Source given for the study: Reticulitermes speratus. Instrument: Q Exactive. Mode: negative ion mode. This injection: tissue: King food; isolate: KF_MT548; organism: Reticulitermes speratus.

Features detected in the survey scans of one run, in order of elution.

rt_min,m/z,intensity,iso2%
25.59,366.907,1.4e5,-
25.59,390.873,1.1e5,-
25.59,336.861,1.0e5,71
25.59,436.818,8.6e4,-
25.89,500.788,2.9e6,-
25.89,249.979,1.5e6,2
25.89,352.856,1.3e6,-
25.89,231.932,7.8e5,-
25.89,507.801,6.3e5,-
25.89,348.861,5.7e5,-
25.89,509.801,5.1e5,-
25.89,390.873,4.1e5,-
25.89,362.878,3.0e5,-
25.89,366.908,2.5e5,-
25.89,350.860,1.8e5,-
25.89,349.870,1.8e5,-
25.89,338.861,1.7e5,-
25.89,504.782,1.7e5,-
25.89,335.864,1.6e5,-
25.89,336.861,1.3e5,-
25.89,379.865,1.3e5,-
25.89,247.984,1.3e5,-
25.89,337.864,1.1e5,-
25.89,436.818,1.1e5,-
25.89,309.858,1.0e5,-
25.89,420.844,9.8e4,-
25.89,505.806,8.8e4,-
26.11,352.856,1.4e5,-
26.29,352.856,2.9e5,-
26.29,501.790,8.8e4,-
26.35,509.800,1.1e5,-
26.35,507.801,1.1e5,-
26.46,502.783,1.5e5,-
26.97,498.788,8.6e4,-
26.99,500.788,2.6e5,-
26.99,469.784,2.0e5,-
26.99,511.795,1.9e5,-
26.99,352.856,1.3e5,-
26.99,660.714,1.2e5,-
26.99,539.791,1.0e5,-
26.99,502.783,9.5e4,-
27.24,500.788,6.1e5,39
27.24,469.784,4.2e5,-
27.24,352.856,2.3e5,-
27.24,511.795,2.2e5,-
27.24,557.837,1.9e5,-
27.24,539.791,1.5e5,-
27.24,498.790,1.2e5,-
27.24,467.789,9.8e4,-
27.34,352.856,1.5e5,-
27.75,352.856,2.5e5,-
28.07,500.788,8.0e5,-
28.07,352.856,3.3e5,-
28.07,509.801,1.3e5,-
28.43,352.856,3.3e5,-
28.43,348.861,1.6e5,-
28.43,507.801,1.5e5,-
28.43,509.801,1.2e5,-
28.43,362.878,1.1e5,-
28.43,390.873,1.1e5,-
28.74,539.791,9.4e5,-
28.74,352.856,6.3e5,-
28.74,507.801,3.7e5,-
28.74,355.324,3.6e5,3
28.74,512.797,3.1e5,-
28.74,390.873,2.8e5,-
28.74,348.861,1.9e5,-
28.74,362.878,1.7e5,-
28.74,366.908,1.3e5,-
28.74,436.817,1.1e5,-
28.74,307.858,1.1e5,-
28.74,338.860,1.0e5,-
28.74,370.005,1.0e5,-
28.74,420.844,9.8e4,-
28.74,530.807,9.1e4,-
28.74,504.783,8.8e4,-
28.74,337.864,8.6e4,-
29.15,352.856,1.6e5,-
29.91,352.856,2.2e5,-
29.91,512.799,9.4e4,-
29.91,509.801,8.7e4,-
30.22,500.787,2.9e6,-
30.22,352.856,6.5e5,-
30.22,231.932,5.4e5,-
30.22,512.797,4.2e5,-
30.22,507.801,3.5e5,-
30.22,390.873,2.8e5,-
30.22,348.861,2.4e5,-
30.22,504.782,1.5e5,-
30.22,362.878,1.3e5,-
30.22,366.908,1.3e5,-
30.22,299.920,1.2e5,-
30.22,436.818,1.0e5,-
30.22,370.004,9.8e4,-
30.22,315.895,9.5e4,-
30.22,350.860,9.4e4,-
30.24,420.844,1.0e5,-
30.40,369.339,1.1e5,-
30.51,352.856,1.6e5,-
30.72,352.856,6.2e5,-
30.72,366.908,1.3e5,-
30.72,390.873,1.2e5,-
30.72,420.843,1.0e5,-
30.72,436.818,9.7e4,-
30.94,498.788,2.7e5,-
30.94,352.856,2.5e5,-
31.74,352.856,1.1e5,-
31.86,500.788,2.1e6,-
31.86,469.784,8.0e5,-
31.86,498.790,4.6e5,-
31.86,352.856,4.6e5,-
31.86,231.932,4.2e5,-
31.86,509.800,2.5e5,-
31.86,390.873,1.6e5,-
31.86,503.785,1.6e5,-
31.86,348.861,1.5e5,-
31.86,370.004,1.2e5,-
31.86,420.844,1.2e5,-
31.86,436.818,1.1e5,-
31.86,366.907,1.1e5,-
31.86,383.883,1.0e5,-
31.86,387.877,9.7e4,-
31.86,299.921,9.5e4,-
31.86,504.782,8.9e4,-
31.90,383.355,5.0e5,3
32.10,352.856,1.4e5,-
32.16,747.571,1.9e5,12
32.36,231.932,4.3e5,-
32.36,352.856,4.1e5,-
32.36,512.797,2.0e5,-
32.36,507.801,2.0e5,-
32.36,348.861,1.4e5,-
32.36,509.800,1.4e5,-
32.36,315.895,1.0e5,-
32.36,436.818,9.9e4,-
32.36,420.843,8.8e4,-
32.36,390.873,8.7e4,-
32.36,338.861,8.5e4,-
32.39,474.986,8.7e4,-
32.65,352.856,1.1e5,-
32.76,643.523,1.5e5,8
33.19,500.788,5.3e5,36
33.19,469.784,3.1e5,-
33.19,498.788,2.1e5,-
33.19,352.856,1.8e5,-
33.19,557.837,1.6e5,-
33.19,511.795,1.6e5,-
33.19,660.713,1.4e5,-
33.35,397.371,8.9e4,-
33.38,810.535,9.5e4,14
33.50,828.582,1.2e5,11
33.84,764.529,9.2e4,13
33.89,352.856,1.0e5,-
34.05,740.529,5.0e5,12
34.18,500.788,1.6e5,-
34.18,498.788,9.2e4,-
34.66,411.387,1.6e5,-
34.69,352.855,2.4e5,-
34.69,512.797,8.8e4,-
34.72,498.789,2.8e5,-
34.72,804.581,1.8e5,14
34.72,496.793,1.3e5,-
35.04,830.597,1.6e5,12
35.10,500.788,2.4e5,-
35.10,511.795,2.4e5,-
35.10,352.856,1.3e5,-
35.10,390.873,1.2e5,-
35.14,750.549,1.0e5,11
35.24,716.529,9.2e4,-
35.30,469.784,1.4e5,-
35.30,352.856,9.5e4,-
35.36,726.549,2.5e5,13
35.55,742.544,4.7e5,12
35.65,500.788,9.8e4,-
35.74,766.544,1.0e5,12
35.80,469.784,8.8e4,-
35.92,742.544,2.2e5,12
36.16,500.788,1.7e5,-
36.49,702.549,8.9e4,-
36.55,500.788,2.3e5,34
36.55,469.784,9.7e4,-
36.77,832.613,1.2e5,15
36.80,728.565,9.2e4,14
36.99,752.565,1.2e6,13
36.99,836.527,1.7e5,-
36.99,820.552,1.4e5,-
37.06,500.788,1.1e6,-
37.06,511.795,4.7e5,-
37.06,502.783,3.8e5,-
37.06,469.784,3.5e5,-
37.06,231.932,3.0e5,-
37.06,557.837,2.3e5,-
37.06,352.855,2.0e5,-
37.06,465.789,1.6e5,-
37.06,507.801,1.5e5,-
37.06,509.800,1.1e5,-
37.06,383.883,9.5e4,-
37.06,315.895,8.7e4,-
37.06,553.746,8.5e4,-
37.10,498.788,6.1e5,-
37.10,496.793,1.6e5,-
37.20,728.565,1.2e6,12
37.20,812.526,1.5e5,15
37.20,796.553,1.3e5,-
37.27,352.856,1.6e5,-
37.34,744.560,2.2e5,10
37.84,500.788,9.5e5,36
37.84,498.788,6.4e5,-
37.84,511.795,3.9e5,-
37.84,469.784,3.7e5,-
37.84,539.791,3.2e5,-
37.84,496.793,2.2e5,-
37.84,553.843,1.8e5,-
37.84,352.856,1.8e5,-
37.84,507.801,1.2e5,-
37.84,465.789,1.2e5,-
37.84,584.750,9.3e4,-
38.07,500.788,2.8e6,35
38.07,511.795,1.1e6,-
38.07,539.791,9.9e5,-
38.07,498.788,9.4e5,-
38.07,469.784,7.5e5,-
38.07,553.843,5.5e5,-
38.07,557.837,4.3e5,-
38.07,352.855,4.3e5,-
38.07,496.793,4.1e5,-
38.07,465.790,3.7e5,-
38.07,507.801,3.1e5,-
38.07,584.750,3.0e5,-
38.07,535.796,2.9e5,-
38.07,509.801,2.4e5,-
38.07,537.795,2.2e5,-
38.07,553.746,2.2e5,-
38.07,607.779,2.1e5,-
38.07,623.753,2.0e5,-
38.07,529.805,2.0e5,-
38.07,525.811,1.9e5,-
38.07,568.776,1.9e5,-
38.07,533.778,1.7e5,-
38.07,467.788,1.6e5,-
38.07,504.782,1.5e5,-
38.07,549.752,1.4e5,-
38.07,537.772,1.3e5,-
38.07,660.714,1.2e5,-
38.07,514.840,1.2e5,-
38.07,420.843,1.1e5,-
38.07,390.873,1.1e5,-
38.07,652.740,1.1e5,-
38.07,348.862,1.1e5,-
38.07,582.751,1.1e5,-
38.07,366.908,1.0e5,-
38.07,570.771,9.6e4,-
38.07,362.877,8.8e4,-
38.37,352.855,1.2e5,-
38.50,730.581,1.1e5,-
39.01,756.596,8.8e4,9
39.20,500.788,2.6e5,-
39.20,511.795,1.7e5,-
39.20,498.788,1.3e5,-
39.20,502.783,9.4e4,-
39.53,383.883,9.4e4,-
39.56,498.788,7.3e5,-
39.68,500.788,2.4e6,34
39.68,511.795,8.6e5,-
39.68,539.790,6.4e5,-
39.68,553.843,5.0e5,-
39.68,469.784,4.9e5,-
39.68,557.837,3.8e5,-
39.68,496.793,3.7e5,-
39.68,352.856,3.3e5,-
39.68,465.790,2.7e5,-
39.68,507.800,2.2e5,-
39.68,568.776,2.0e5,-
39.68,623.752,2.0e5,-
39.68,584.749,2.0e5,-
39.68,537.796,1.5e5,-
39.68,509.800,1.5e5,-
39.68,553.746,1.4e5,-
39.68,533.778,1.4e5,-
39.68,607.779,1.4e5,-
39.68,504.782,1.3e5,-
39.68,595.758,1.2e5,-
39.68,652.739,1.2e5,-
39.68,299.921,1.1e5,-
39.68,467.788,1.0e5,-
39.68,549.752,1.0e5,-
39.68,390.873,9.7e4,-
39.68,570.771,9.1e4,-
39.68,586.745,8.7e4,-
39.85,500.788,1.1e5,-
40.04,498.788,1.6e5,-
40.17,500.787,1.6e6,36
40.17,498.788,7.5e5,-
40.17,469.784,6.0e5,-
40.17,511.795,5.8e5,-
40.17,539.790,5.7e5,-
40.17,557.837,4.5e5,-
40.17,553.843,3.2e5,-
40.17,496.793,2.7e5,-
40.17,352.855,2.6e5,-
40.17,465.790,2.0e5,-
40.17,529.805,1.5e5,-
40.17,584.750,1.5e5,-
40.17,507.801,1.5e5,-
40.17,509.800,1.4e5,-
40.17,553.746,1.3e5,-
40.17,537.795,1.3e5,-
40.17,467.789,1.2e5,-
40.17,607.779,1.1e5,-
40.17,568.776,1.0e5,36
40.17,555.842,1.0e5,-
40.17,660.714,8.8e4,-
40.17,623.753,8.6e4,-
40.50,500.788,3.8e5,35
40.50,498.788,2.1e5,-
40.50,511.795,1.6e5,8
40.50,469.784,1.2e5,-
40.50,496.793,1.0e5,-
40.50,553.843,9.3e4,18
40.53,539.791,1.5e5,-
40.90,500.788,1.5e5,-
40.90,498.788,1.1e5,-
41.10,280.910,2.8e5,-
41.10,264.936,2.7e5,-
41.10,348.898,2.4e5,-
41.10,432.860,1.7e5,-
41.10,500.848,1.5e5,-
41.10,332.924,1.4e5,-
41.10,516.822,1.4e5,-
41.10,248.961,1.3e5,-
41.10,448.834,1.2e5,-
41.10,484.874,9.4e4,-
41.10,584.810,9.0e4,-
41.13,364.872,2.1e5,-
41.13,416.886,1.5e5,-
41.41,500.788,2.3e5,-
41.41,498.788,9.7e4,-
41.64,296.884,1.3e5,-
41.92,500.788,8.1e5,-
41.92,498.788,4.8e5,-
41.92,557.837,2.2e5,-
41.92,352.856,1.2e5,-
41.99,539.791,2.2e5,-
42.36,500.788,1.0e5,-
42.89,500.788,7.8e5,39
42.89,511.795,2.7e5,-
42.89,539.791,2.4e5,-
42.89,553.843,1.6e5,-
42.92,498.788,4.3e5,-
42.92,496.793,1.8e5,-
42.92,465.789,8.5e4,-
43.02,469.784,2.7e5,-
43.02,557.837,2.3e5,-
43.02,352.855,1.1e5,-
43.20,352.856,1.2e5,-
43.24,500.788,8.2e5,35
43.24,511.795,3.2e5,-
43.24,469.784,3.1e5,-
43.24,557.837,2.9e5,-
43.24,539.791,2.9e5,10
43.24,553.843,1.9e5,-
43.24,496.793,1.3e5,-
43.24,553.746,1.2e5,-
43.24,465.790,1.1e5,-
43.24,584.749,1.0e5,-
43.24,507.801,1.0e5,-
43.24,535.796,8.9e4,64
43.34,498.788,2.3e5,-
43.95,469.784,2.2e5,-
43.95,557.837,2.1e5,-
43.95,352.855,9.5e4,-
43.98,500.788,7.9e5,42
43.98,539.791,3.9e5,-
43.98,511.795,3.4e5,9
43.98,553.843,2.5e5,22
43.98,498.788,2.5e5,-
43.98,496.793,1.6e5,-
43.98,584.750,1.1e5,-
43.98,465.789,1.1e5,-
43.98,568.776,8.6e4,48
44.18,500.788,5.1e5,-
44.18,498.788,3.1e5,-
44.18,511.795,1.9e5,-
44.18,469.784,1.9e5,-
44.18,502.783,1.7e5,-
44.18,557.837,1.5e5,-
44.30,500.788,1.1e6,32
44.30,498.787,7.7e5,-
44.30,511.795,3.5e5,-
44.30,469.784,3.2e5,-
44.30,539.791,3.0e5,-
44.30,557.837,3.0e5,-
44.30,496.792,2.7e5,-
44.30,553.843,1.9e5,36
44.30,352.855,1.3e5,-
44.30,584.750,1.2e5,-
44.30,465.789,8.9e4,-
44.30,553.746,8.5e4,-
44.30,582.750,8.5e4,-
44.30,568.776,8.5e4,-
